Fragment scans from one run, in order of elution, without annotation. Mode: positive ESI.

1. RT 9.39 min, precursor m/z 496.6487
strong (>30%): 231.122 309.115 405.170 494.566 496.651
medium (5-30%): 81.031 107.966 145.096 161.019 191.020 191.160 203.086 232.112 251.156 253.180 255.043 262.072 423.198

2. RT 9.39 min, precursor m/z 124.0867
strong (>30%): 124.086
weak (<5%): 87.094

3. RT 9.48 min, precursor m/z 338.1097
strong (>30%): 267.197 338.107
medium (5-30%): 117.052 191.042 214.113 335.167 335.962 336.218 336.262 336.298

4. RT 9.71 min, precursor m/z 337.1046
strong (>30%): 337.102
medium (5-30%): 80.951 184.203 249.150 261.183 281.890 319.146 335.134 335.178 335.227

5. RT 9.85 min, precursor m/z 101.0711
strong (>30%): 101.069
medium (5-30%): 100.111

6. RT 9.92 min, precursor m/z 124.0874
strong (>30%): 124.087
weak (<5%): 83.057

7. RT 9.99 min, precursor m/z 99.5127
strong (>30%): 88.022 97.010
medium (5-30%): 79.001 79.019 79.995 91.028 96.007 97.029

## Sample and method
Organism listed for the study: Homo sapiens
Instrument: maXis
Method: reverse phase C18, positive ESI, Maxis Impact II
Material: shirt swab
Time: Week 8
Study: Lululemon clothes study
Keywords: clothes, beauty
Accession: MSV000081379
